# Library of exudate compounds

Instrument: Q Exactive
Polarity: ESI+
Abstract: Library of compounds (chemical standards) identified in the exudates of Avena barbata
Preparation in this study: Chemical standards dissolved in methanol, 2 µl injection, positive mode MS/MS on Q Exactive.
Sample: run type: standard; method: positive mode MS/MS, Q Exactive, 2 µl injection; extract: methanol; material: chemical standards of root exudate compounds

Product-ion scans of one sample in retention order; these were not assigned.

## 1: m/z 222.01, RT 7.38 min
M/Z, Relative
158.0131, 100
98.9761, 71
116.9866, 70
140.0023, 51
134.9969, 50
180.9792, 35
198.9894, 28
176.0238, 9
149.0239, 9
153.0077, 8
177.0555, 6

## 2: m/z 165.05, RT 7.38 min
M/Z, Relative
120.0814, 100
142.0355, 59
119.0196, 19
160.0461, 9
143.0368, 6
137.0300, 5
124.0248, 5
131.0497, 4

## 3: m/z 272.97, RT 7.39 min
M/Z, Relative
272.9706, 100
203.0332, 22
107.9678, 15
104.9933, 4
164.9684, 3
59.0265, 3
76.0264, 3

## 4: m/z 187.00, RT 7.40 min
M/Z, Relative
104.9931, 100
88.0225, 32

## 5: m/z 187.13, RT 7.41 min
M/Z, Relative
104.9931, 100
187.1270, 45
88.0225, 31

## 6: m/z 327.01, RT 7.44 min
M/Z, Relative
98.9850, 100
174.9928, 68
251.0009, 28
327.0080, 5

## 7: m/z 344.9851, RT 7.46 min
M/Z, Relative
262.9824, 100
104.9931, 68
344.9853, 15
263.9848, 4

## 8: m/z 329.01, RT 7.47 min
M/Z, Relative
98.9850, 100
174.9928, 35
176.9898, 15
104.9931, 14
252.9983, 13
247.0050, 13
251.0008, 6

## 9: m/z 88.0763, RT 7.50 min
M/Z, Relative
88.0766, 100
70.0662, 24
72.0818, 14
72.0455, 8

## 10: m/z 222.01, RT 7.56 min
M/Z, Relative
158.0130, 100
98.9761, 77
116.9866, 76
140.0023, 53
134.9971, 51
180.9794, 24
198.9897, 21
176.0243, 10
149.0239, 10
153.0075, 8
177.0554, 6

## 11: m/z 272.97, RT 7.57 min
M/Z, Relative
272.9707, 100
203.0328, 19
107.9675, 5
59.0617, 4
182.0089, 4
53.0331, 3

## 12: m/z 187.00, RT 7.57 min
M/Z, Relative
104.9931, 100
88.0224, 57
83.0864, 9

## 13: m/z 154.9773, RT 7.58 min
M/Z, Relative
149.9725, 100
131.9619, 66
95.0612, 51
154.9776, 9

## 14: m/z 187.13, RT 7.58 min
M/Z, Relative
104.9931, 100
187.1270, 90
88.0225, 61
83.0864, 8

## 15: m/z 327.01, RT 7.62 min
M/Z, Relative
98.9850, 100
174.9928, 55
251.0007, 24
135.0034, 5

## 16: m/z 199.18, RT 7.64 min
M/Z, Relative
175.9858, 100
199.1813, 52
74.0974, 46
157.9752, 33
100.0765, 16
116.9727, 15
116.9864, 14
131.9961, 11
98.9761, 9
134.9971, 8
152.9694, 5
176.9883, 5
175.9624, 4
69.0709, 4

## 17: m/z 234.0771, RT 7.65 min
M/Z, Relative
234.0777, 100
144.9935, 72
217.1078, 34
112.0739, 15
173.0820, 9
88.0224, 6
179.1062, 4
210.8988, 3

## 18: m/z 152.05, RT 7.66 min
M/Z, Relative
152.0477, 100
59.0740, 17
58.0662, 11
129.9331, 7
89.0605, 5
111.9229, 3
59.0502, 2

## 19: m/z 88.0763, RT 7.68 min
M/Z, Relative
88.0766, 100
70.0662, 24
72.0818, 16
72.0454, 7

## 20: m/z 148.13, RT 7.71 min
M/Z, Relative
148.1275, 100
88.1068, 69
121.0290, 22
123.9654, 8
88.9789, 5

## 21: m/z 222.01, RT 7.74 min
M/Z, Relative
158.0131, 100
116.9866, 72
98.9762, 67
134.9971, 59
140.0024, 52
180.9790, 25
198.9895, 22
149.0238, 8
176.0237, 7
153.0076, 6

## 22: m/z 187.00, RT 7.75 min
M/Z, Relative
104.9931, 100
88.0224, 48
83.0864, 6

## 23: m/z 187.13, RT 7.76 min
M/Z, Relative
104.9930, 100
187.1269, 66
88.0224, 49
83.0863, 6

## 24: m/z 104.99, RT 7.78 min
M/Z, Relative
58.0662, 100
88.0765, 82
70.0660, 75
86.0617, 12
70.9888, 10
74.8785, 10
53.9505, 8

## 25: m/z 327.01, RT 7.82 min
M/Z, Relative
98.9849, 100
174.9927, 52
251.0011, 22
327.0080, 5

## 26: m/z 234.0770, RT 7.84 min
M/Z, Relative
234.0775, 100
144.9934, 68
217.1077, 31
112.0739, 15
210.8996, 6
88.0224, 5
173.0813, 5
101.0604, 3

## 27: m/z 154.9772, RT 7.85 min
M/Z, Relative
149.9724, 100
131.9619, 61
95.0612, 60
154.9772, 7
69.9620, 7
109.1019, 4

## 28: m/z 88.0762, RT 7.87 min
M/Z, Relative
88.0765, 100
70.0661, 24
72.0818, 17
72.0453, 7

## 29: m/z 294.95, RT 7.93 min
M/Z, Relative
294.9525, 100
184.0202, 16
240.0816, 11
157.0502, 10
135.0036, 3
225.0427, 3
96.9409, 2
59.0502, 2

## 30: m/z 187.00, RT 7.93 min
M/Z, Relative
104.9930, 100
88.0224, 86
83.0865, 10
129.1029, 9
142.0688, 5
105.0489, 4

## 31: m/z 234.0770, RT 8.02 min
M/Z, Relative
234.0776, 100
144.9934, 66
217.1076, 30
112.0739, 17
210.8991, 7
173.0812, 7

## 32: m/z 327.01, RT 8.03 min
M/Z, Relative
98.9850, 100
174.9928, 71
251.0009, 29
327.0121, 6

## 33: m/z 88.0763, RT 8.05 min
M/Z, Relative
88.0766, 100
70.0661, 25
72.0818, 16
72.0454, 7

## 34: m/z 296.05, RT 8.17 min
M/Z, Relative
184.0197, 100
240.0825, 57
250.9888, 18
269.0341, 17
88.0765, 17

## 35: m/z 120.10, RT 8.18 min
M/Z, Relative
120.1025, 100
102.0922, 47
58.0663, 21

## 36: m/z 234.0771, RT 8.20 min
M/Z, Relative
234.0778, 100
144.9936, 71
217.1080, 25
112.0740, 19
210.8995, 10
173.0814, 5
88.0225, 5
187.8837, 4

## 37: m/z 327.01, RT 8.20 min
M/Z, Relative
98.9850, 100
174.9929, 58
251.0013, 21
327.0082, 4

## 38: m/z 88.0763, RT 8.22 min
M/Z, Relative
88.0766, 100
70.0662, 24
72.0818, 13
72.0454, 7

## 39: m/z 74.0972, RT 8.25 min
M/Z, Relative
74.0975, 100
56.0506, 26
57.0540, 2
57.0710, 1

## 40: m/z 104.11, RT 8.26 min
M/Z, Relative
104.1077, 100
73.0658, 75
55.0554, 24
58.0662, 8
86.0610, 6
60.0818, 3
